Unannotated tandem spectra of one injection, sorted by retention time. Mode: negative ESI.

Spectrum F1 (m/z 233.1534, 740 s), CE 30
233.1040 1
233.1534 100
233.2013 1

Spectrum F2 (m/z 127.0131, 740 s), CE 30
59.0122 6
61.9657 7
71.0472 6
78.0752 6
82.0279 39
84.0437 7
86.0231 6
99.9241 9
127.0130 100

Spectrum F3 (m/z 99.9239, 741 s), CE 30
69.3261 2
99.9240 100

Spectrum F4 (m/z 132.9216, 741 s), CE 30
65.0128 5
100.9317 5
107.0344 10
115.9189 100
116.9190 14
132.9215 9

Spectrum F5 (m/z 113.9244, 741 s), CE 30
59.0120 1
97.9295 26
113.9244 100

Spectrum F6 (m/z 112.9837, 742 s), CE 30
68.9940 100
69.0327 8
85.0276 7
97.9295 99
112.9835 6

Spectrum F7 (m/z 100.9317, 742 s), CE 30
57.0327 1
58.0279 1
73.0275 1
83.9292 1
100.9317 100

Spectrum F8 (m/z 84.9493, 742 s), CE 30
68.9545 3
84.9494 100

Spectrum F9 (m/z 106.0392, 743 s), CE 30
64.0175 10
65.0128 21
106.0392 100

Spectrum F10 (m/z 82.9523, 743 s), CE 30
66.9575 4
82.9523 100

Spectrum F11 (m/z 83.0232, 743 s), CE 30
66.9574 33
83.0232 100

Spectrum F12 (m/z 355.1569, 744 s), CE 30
84.9370 3
99.9240 36
100.9318 6
115.9189 19
116.9267 80
117.9268 5
311.1685 2
325.1472 3
343.1571 6
355.1569 100

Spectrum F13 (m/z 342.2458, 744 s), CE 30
56.9466 8
63.9606 10
70.0154 7
71.0485 60
91.0202 8
99.9238 13
101.0225 100
115.0381 20
115.9190 13
116.9265 38
120.1503 9
133.1005 8
211.1115 12
225.8052 9
296.9367 8
342.2451 39

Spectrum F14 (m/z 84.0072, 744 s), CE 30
52.9596 3
57.9917 5
68.9545 100

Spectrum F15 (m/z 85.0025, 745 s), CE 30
68.9545 85
85.0025 100

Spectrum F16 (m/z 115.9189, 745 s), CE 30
73.0277 1
99.9240 23
100.9241 2
115.9189 100

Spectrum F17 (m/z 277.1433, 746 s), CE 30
121.0277 100
122.0310 5
205.1580 5
233.1533 4
277.1432 40

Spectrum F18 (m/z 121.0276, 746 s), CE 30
67.0283 2
79.0281 1
92.0235 1
94.0280 19
95.0233 1
121.0277 100

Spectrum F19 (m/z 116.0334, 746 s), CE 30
73.0278 6
99.9239 100
100.9243 6

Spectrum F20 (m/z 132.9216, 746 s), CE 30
100.9319 6
107.0345 7
115.9189 100
116.9191 15
132.9216 9

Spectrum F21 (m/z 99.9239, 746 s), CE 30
67.8438 4
73.0277 1
96.8343 2
99.9240 100

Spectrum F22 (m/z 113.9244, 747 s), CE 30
71.0483 1
97.9295 21
113.9244 100

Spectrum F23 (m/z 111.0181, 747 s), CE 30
59.0121 25
67.0283 2
68.0123 4
69.0156 1
83.0120 1
84.0440 1
96.9773 1
111.0182 100

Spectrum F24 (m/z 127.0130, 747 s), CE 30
71.0490 6
82.0279 26
83.0485 8
84.0435 7
99.0070 6
99.9239 9
127.0131 100

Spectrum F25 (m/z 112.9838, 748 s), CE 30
68.9939 100
69.0329 9
85.0277 9
97.9295 90
112.9840 5

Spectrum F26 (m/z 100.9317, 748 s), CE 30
57.0328 1
59.0119 1
74.0227 1
83.9291 1
100.9317 100

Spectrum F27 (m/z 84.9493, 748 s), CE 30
57.9917 1
68.9545 4
84.9494 100

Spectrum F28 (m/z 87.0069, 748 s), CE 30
59.0120 4
81.0351 2
87.0069 100

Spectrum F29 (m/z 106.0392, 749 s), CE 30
64.0175 10
65.0128 20
67.7277 5
67.7317 1
96.8376 3
106.0392 100

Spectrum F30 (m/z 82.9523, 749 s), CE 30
66.9575 3
82.9523 100

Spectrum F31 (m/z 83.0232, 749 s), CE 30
66.9575 24
68.0079 6
83.0233 100

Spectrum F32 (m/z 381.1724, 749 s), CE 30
84.9369 2
99.9240 33
100.9242 2
100.9318 5
115.9189 17
116.9267 61
117.9268 4
337.1831 2
351.1623 2
369.1724 4
381.1726 100

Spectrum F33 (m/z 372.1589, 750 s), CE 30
151.0257 1
164.0336 1
165.0414 7
197.0314 3
211.0618 1
250.0861 1
266.0814 1
267.0891 13
268.0925 2
299.0786 3
372.1590 100

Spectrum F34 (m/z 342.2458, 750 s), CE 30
61.9692 11
63.9605 22
71.0484 16
117.9223 11
265.0307 11
298.2489 16
315.2531 24
320.2479 12
323.1647 11
342.2461 100

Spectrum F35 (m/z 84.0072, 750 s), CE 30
52.9596 4
57.9916 16
68.9545 100

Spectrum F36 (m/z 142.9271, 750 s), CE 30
78.9170 7
98.0382 4
98.9369 9
99.0431 22
99.9236 5
100.0746 23
102.0541 6
113.9243 100
116.0231 7
126.0541 6

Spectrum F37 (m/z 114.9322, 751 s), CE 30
99.9240 100
114.9322 11

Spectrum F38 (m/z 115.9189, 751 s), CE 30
99.9240 21
100.9242 1
115.9189 100

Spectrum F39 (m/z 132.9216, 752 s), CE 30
100.9317 8
107.0344 3
115.9189 100
116.9190 14
132.9216 10

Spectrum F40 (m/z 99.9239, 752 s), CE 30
69.7001 2
99.9240 100

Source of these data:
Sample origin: Homo sapiens
Sample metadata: genotype: SIRT3 knockdown (shSIRT3); strain: RKO; material: colorectal cancer cells; method: negative mode, HSS T3 reversed phase; treatment: nicotinamide 10 mM for 6 h, then pyruvate deprivation; time: 72 h pyruvate deprivation
Dataset: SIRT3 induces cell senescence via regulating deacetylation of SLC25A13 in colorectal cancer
